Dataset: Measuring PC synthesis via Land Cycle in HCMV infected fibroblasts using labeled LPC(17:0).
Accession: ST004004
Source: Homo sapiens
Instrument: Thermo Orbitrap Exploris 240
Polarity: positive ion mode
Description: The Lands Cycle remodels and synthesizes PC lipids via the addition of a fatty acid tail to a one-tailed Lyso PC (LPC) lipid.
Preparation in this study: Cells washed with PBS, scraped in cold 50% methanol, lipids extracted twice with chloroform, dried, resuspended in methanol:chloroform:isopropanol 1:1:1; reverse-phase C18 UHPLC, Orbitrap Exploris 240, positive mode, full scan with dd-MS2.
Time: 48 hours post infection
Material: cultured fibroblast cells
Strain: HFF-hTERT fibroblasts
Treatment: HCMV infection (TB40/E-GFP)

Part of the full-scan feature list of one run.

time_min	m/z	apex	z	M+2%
4.62	270.0992	8.8e4	-	-
4.62	239.0525	8.5e4	-	-
4.62	240.0603	7.8e4	-	-
4.62	337.3294	7.0e4	-	-
4.63	213.0369	6.4e5	-	-
4.63	402.3942	4.5e5	-	-
4.63	648.4231	1.8e5	1	-
4.63	525.3379	1.6e5	-	-
4.63	527.2938	1.1e5	-	-
4.63	601.3344	9.3e4	-	-
4.63	670.4283	7.3e4	-	-
4.63	531.2715	6.9e4	-	-
4.63	491.3608	6.3e4	-	-
4.65	339.2892	2.4e5	-	-
4.65	253.0681	1.2e5	-	-
4.65	658.5096	7.1e4	-	-
4.66	352.3209	2.2e5	-	-
4.66	271.1061	1.9e5	-	-
4.66	251.0467	1.3e5	-	-
4.66	344.3158	9.5e4	-	-
4.66	341.3049	8.5e4	-	-
4.66	333.2998	6.2e4	-	-
4.68	623.3161	1.6e5	1	-
4.69	583.3238	2.2e5	1	-
4.69	315.3449	2.0e5	-	-
4.69	526.4312	9.2e4	-	-
4.69	214.0402	8.4e4	-	-
4.69	645.2983	7.9e4	-	-
4.69	498.4000	7.6e4	-	-
4.70	303.2318	1.3e5	-	-
4.70	250.0862	1.0e5	-	-
4.70	614.4834	8.9e4	1	-
4.70	353.3242	7.6e4	-	-
4.72	574.3501	2.9e5	1	-
4.72	572.3708	1.3e5	1	-
4.73	508.3032	1.9e5	1	-
4.73	532.3032	1.3e5	1	-
4.73	552.3059	1.0e5	1	-
4.73	377.3261	6.8e4	-	-
4.73	232.0756	6.6e4	-	-
4.74	530.3240	2.1e5	1	-
4.74	620.3917	1.9e5	1	-
4.74	530.2854	1.3e5	-	-
4.74	394.3527	9.4e4	-	-
4.76	389.3051	7.6e4	-	-
4.76	430.3890	7.4e4	-	-
4.76	219.2107	6.9e4	-	-
4.77	548.3709	1.8e5	-	-
4.77	636.4233	1.7e5	-	-
4.77	367.2842	9.4e4	-	-
4.77	572.4366	8.3e4	-	-
4.77	606.3763	7.9e4	-	-
4.77	702.3994	6.2e4	-	-
4.79	634.4075	1.6e5	-	-
4.79	285.2212	1.0e5	-	-
4.79	475.2971	9.9e4	-	-
4.79	372.2896	6.1e4	-	-
4.80	462.4152	1.8e5	-	-
4.81	263.2368	6.7e4	-	-
4.81	506.3240	6.7e4	-	-
4.81	637.4267	6.4e4	-	-
4.83	280.2634	1.4e5	1	-
4.83	666.4337	8.7e4	-	-
4.84	355.2818	1.0e5	-	-
4.84	400.3785	7.3e4	-	-
4.85	698.4597	2.4e5	1	-
4.85	420.3319	7.6e4	-	-
4.87	665.4994	8.2e4	2	-
4.88	510.3553	2.6e5	1	-
4.88	438.2979	8.4e4	1	-
4.90	716.5514	7.7e4	1	-
4.90	519.2615	6.5e4	-	-
4.90	661.4915	6.5e4	-	-
4.91	662.4388	2.0e5	-	-
4.91	237.2213	1.3e5	1	-
4.91	372.3472	1.3e5	1	-
4.91	300.2896	1.0e5	-	-
4.91	672.5253	9.7e4	1	-
4.92	219.2107	9.6e4	-	-
4.92	518.2590	8.9e4	-	-
4.92	556.3970	8.9e4	-	-
4.94	258.2701	8.4e4	-	-
4.95	271.2055	6.2e5	-	-
4.95	482.3604	1.6e5	-	-
4.95	390.3134	1.2e5	-	-
4.95	628.4990	1.1e5	1	-
4.96	259.2419	6.0e5	-	-
4.96	287.2368	2.1e5	1	-
4.96	480.3447	1.3e5	1	-
4.96	667.4782	6.4e4	2	-
4.96	513.3526	6.3e4	-	-
4.96	387.3105	6.0e4	-	-
4.98	724.4754	2.0e5	1	-
4.98	660.4231	9.6e4	-	-
4.98	654.4336	8.6e4	-	-
4.99	305.2474	6.4e5	1	-
4.99	584.4729	1.5e5	1	-
4.99	427.3028	1.4e5	-	-
4.99	500.3944	1.2e5	1	-
4.99	371.1012	1.0e5	-	-
4.99	257.2607	8.9e4	-	-
4.99	554.1756	8.8e4	-	-
4.99	406.3680	7.9e4	-	-
4.99	642.5148	7.8e4	-	-
4.99	645.4654	7.8e4	-	-
4.99	536.3709	6.9e4	-	-
5.00	676.4541	7.4e5	1	8
5.00	674.4619	2.2e5	1	-
5.00	272.2089	1.3e5	-	-
5.00	260.2452	1.2e5	-	-
5.00	327.2292	1.1e5	-	-
5.00	512.5230	8.5e4	-	-
5.00	744.5825	7.6e4	-	-
5.02	278.2453	5.1e5	1	-
5.02	391.3208	1.3e5	-	-
5.02	623.4523	7.9e4	2	-
5.02	663.4422	7.3e4	-	-
5.03	532.3395	2.8e5	1	-
5.03	576.3034	9.0e4	-	-
5.03	601.9410	6.1e4	-	-
5.05	511.5195	1.8e5	-	-
5.05	554.3214	1.7e5	1	-
5.05	359.2168	8.1e4	-	-
5.05	659.2866	7.6e4	-	-
5.05	700.5562	6.7e4	-	-
5.06	654.3315	3.6e5	1	-
5.06	574.3864	2.8e5	1	-
5.06	738.4251	1.8e5	1	-
5.06	663.3532	1.7e5	-	-
5.06	326.3416	1.4e5	-	-
5.06	540.4468	1.3e5	-	-
5.06	694.4647	1.1e5	-	-
5.06	674.4383	1.0e5	-	-
5.06	579.4263	8.3e4	2	-
5.06	668.4493	7.9e4	-	-
5.07	508.3760	2.0e5	1	-
5.07	372.3108	1.3e5	-	-
5.07	376.3185	1.3e5	-	-
5.07	251.0467	1.1e5	-	-
5.07	496.4206	1.0e5	-	-
5.07	356.3522	1.0e5	-	-
5.07	557.4132	8.4e4	2	-
5.07	580.3607	6.4e4	-	-
5.07	752.5611	6.3e4	-	-
5.09	354.3366	2.5e5	1	-
5.09	400.3593	1.6e5	-	-
5.09	326.3052	1.5e5	1	-
5.09	678.4694	1.4e5	-	-
5.09	508.3396	9.9e4	-	-
5.10	482.3240	4.1e5	1	-
5.10	336.3260	2.7e5	1	-
5.10	622.4074	2.1e5	1	-
5.10	394.2928	1.3e5	-	-
5.10	539.5509	9.7e4	1	-
5.10	455.4571	8.8e4	-	-
5.10	452.3945	8.1e4	-	-
5.10	367.3207	8.0e4	-	-
5.10	730.5669	7.2e4	-	-
5.11	504.3059	2.6e5	1	-
5.11	600.5195	1.6e5	1	-
5.11	526.2880	1.4e5	1	-
5.11	341.2685	8.2e4	-	-
5.11	560.3344	7.8e4	-	-
5.11	546.3999	6.8e4	-	-
5.11	434.3393	6.2e4	-	-
5.11	473.4311	6.2e4	-	-
5.13	209.1172	2.4e5	-	-
5.13	532.4479	1.4e5	-	-
5.13	422.2732	1.1e5	1	60
5.13	551.3706	1.1e5	-	-
5.13	572.4882	9.3e4	1	-
5.13	441.2801	8.6e4	-	-
5.13	709.5388	7.5e4	-	-
5.13	395.2366	6.5e4	-	-
5.13	221.2263	6.4e4	-	-
5.14	374.3072	5.6e5	1	-
5.14	379.2626	4.5e5	1	14
5.14	257.2475	3.5e5	1	-
5.14	397.3312	2.4e5	1	-
5.14	239.2369	1.9e5	1	-
5.14	357.2806	1.9e5	1	-
5.14	369.2400	1.8e5	-	-
5.14	373.3106	1.3e5	-	-
5.14	400.2482	1.0e5	-	-
5.14	686.5727	8.6e4	-	-
5.14	418.3142	8.5e4	-	-
5.14	388.3229	6.6e4	-	-
5.14	273.2211	6.0e4	-	-
5.14	656.5304	5.9e4	-	-
5.16	401.2445	3.7e5	1	-
5.16	683.5425	2.9e5	1	-
5.16	423.2695	2.3e5	1	-
5.16	415.2366	1.1e5	-	-
5.16	700.4538	9.8e4	1	-
5.16	458.4011	9.2e4	-	-
5.16	393.2783	8.0e4	-	-
5.16	692.4490	6.6e4	-	-
5.17	546.3528	3.9e5	1	-
5.17	397.2732	1.5e5	1	-
5.17	378.2662	1.4e5	-	-
